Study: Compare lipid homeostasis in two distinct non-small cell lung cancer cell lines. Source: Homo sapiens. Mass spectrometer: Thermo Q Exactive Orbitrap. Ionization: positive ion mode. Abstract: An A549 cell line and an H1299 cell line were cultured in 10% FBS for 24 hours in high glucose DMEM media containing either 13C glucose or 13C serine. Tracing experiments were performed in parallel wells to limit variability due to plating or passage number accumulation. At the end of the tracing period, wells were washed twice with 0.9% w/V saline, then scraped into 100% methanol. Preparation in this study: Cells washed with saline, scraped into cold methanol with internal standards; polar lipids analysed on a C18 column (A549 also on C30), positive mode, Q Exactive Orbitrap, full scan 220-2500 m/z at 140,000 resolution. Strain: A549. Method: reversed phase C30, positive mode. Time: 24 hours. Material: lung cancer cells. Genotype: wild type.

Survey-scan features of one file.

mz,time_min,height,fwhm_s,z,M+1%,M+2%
668.4684,1.78,9.0e5,5,2,59,-
544.3879,1.78,9.0e5,6,2,53,-
655.7944,1.78,8.5e5,5,3,119,-
675.1413,1.78,8.4e5,5,1,56,-
641.1186,1.78,8.4e5,5,3,108,-
813.5756,1.78,8.0e5,5,2,84,-
697.4897,1.78,8.0e5,5,2,91,-
784.5535,1.78,8.0e5,5,2,83,-
709.1639,1.78,7.8e5,5,3,104,-
597.0923,1.78,7.8e5,5,3,80,-
611.7676,1.78,7.8e5,5,3,85,-
522.3745,1.78,7.6e5,6,2,65,-
808.5637,1.78,7.5e5,5,-,-,-
704.8268,1.78,7.5e5,5,3,79,-
645.7900,1.78,7.3e5,5,3,117,-
835.5871,1.78,7.3e5,6,2,101,-
741.5161,1.78,6.2e5,5,2,96,-
551.3957,1.78,6.2e5,6,2,73,-
493.3529,1.78,6.2e5,6,2,71,-
500.3613,1.78,6.2e5,4,2,59,-
879.6146,1.78,6.1e5,6,2,80,-
607.0956,1.78,6.0e5,7,3,121,-
857.6013,1.78,5.9e5,6,2,87,-
635.7870,1.78,5.9e5,5,3,91,-
601.7639,1.78,5.9e5,4,3,107,-
471.3404,1.78,5.6e5,6,-,-,-
631.9531,1.78,5.6e5,5,2,125,-
609.4376,1.78,5.5e5,7,2,78,-
669.8098,1.78,5.3e5,4,3,107,-
563.0693,1.78,5.3e5,5,3,85,-
843.5886,1.78,5.2e5,4,-,-,-
807.5595,1.78,5.2e5,6,-,-,-
718.8422,1.78,5.1e5,5,3,152,-
655.1341,1.78,5.0e5,5,-,-,-
289.1621,1.78,5.0e5,9,-,-,-
743.1864,1.78,4.8e5,6,3,126,-
558.7322,1.78,4.8e5,6,-,-,-
873.1081,1.78,4.8e5,5,-,-,-
923.6409,1.78,4.8e5,6,2,79,-
785.5454,1.78,4.7e5,6,2,92,-
587.0891,1.78,4.6e5,5,-,-,-
930.6482,1.78,4.6e5,3,2,98,-
893.6289,1.78,4.6e5,6,-,-,-
548.3937,1.78,4.4e5,6,-,-,-
544.0564,1.78,4.2e5,4,-,-,-
245.1360,1.78,4.2e5,7,-,-,-
553.7249,1.78,3.8e5,4,-,-,-
442.3194,1.78,3.7e5,6,-,-,-
392.2335,1.78,3.5e5,8,-,-,-
982.6860,1.78,3.4e5,6,-,-,-
782.5430,1.78,3.4e5,3,-,-,-
946.1562,1.78,3.3e5,4,-,-,-
210.1102,1.78,3.1e5,10,-,-,-
384.2590,1.78,3.1e5,10,-,-,-
428.2857,1.78,3.0e5,10,-,-,-
553.0662,1.78,2.9e5,5,-,-,-
685.6247,1.79,1.4e6,11,1,46,-
689.4929,1.79,1.4e6,6,2,51,-
458.3325,1.79,1.3e6,9,1,26,-
502.3589,1.79,1.3e6,8,1,21,-
516.3745,1.79,1.3e6,9,-,-,-
718.5130,1.79,1.2e6,6,2,60,-
472.3482,1.79,1.2e6,10,-,-,-
618.4438,1.79,1.1e6,8,1,31,-
720.5120,1.79,1.1e6,6,-,-,-
791.5614,1.79,1.1e6,5,2,70,-
587.4243,1.79,1.0e6,6,-,-,-
574.4171,1.79,1.0e6,10,-,-,-
730.6827,1.79,1.0e6,25,1,48,-
682.4851,1.79,1.0e6,5,2,81,-
706.4959,1.79,1.0e6,8,1,34,-
769.5484,1.79,9.9e5,5,2,79,-
356.2642,1.79,9.8e5,11,-,-,-
711.5065,1.79,9.3e5,5,2,73,-
342.2487,1.79,9.3e5,16,-,-,-
616.4430,1.79,9.0e5,8,3,78,-
638.4590,1.79,8.4e5,6,2,72,-
740.5278,1.79,8.4e5,6,2,89,-
667.4803,1.79,8.2e5,6,2,70,-
776.5559,1.79,7.7e5,5,2,64,-
582.4162,1.79,7.5e5,5,3,75,-
732.6615,1.79,7.5e5,27,1,53,-
822.5796,1.79,7.3e5,7,-,-,-
529.3821,1.79,7.2e5,7,2,48,-
580.4173,1.79,7.2e5,5,2,60,-
820.5817,1.79,7.1e5,5,2,99,-
312.2380,1.79,7.0e5,16,-,-,-
590.4116,1.79,7.0e5,13,1,57,-
684.4838,1.79,6.4e5,6,3,102,-
864.6083,1.79,6.3e5,6,2,89,-
894.6336,1.79,6.0e5,4,-,-,-
660.9743,1.79,6.0e5,6,-,-,-
646.9577,1.79,5.9e5,6,-,-,-
557.2475,1.79,5.8e5,10,-,-,-
430.3015,1.79,5.6e5,16,-,-,-
842.5955,1.79,5.6e5,5,2,119,-
281.1958,1.79,5.5e5,13,-,-,-
621.1118,1.79,5.4e5,4,3,105,-
886.6219,1.79,5.4e5,5,2,81,-
606.4350,1.79,5.4e5,4,-,-,-
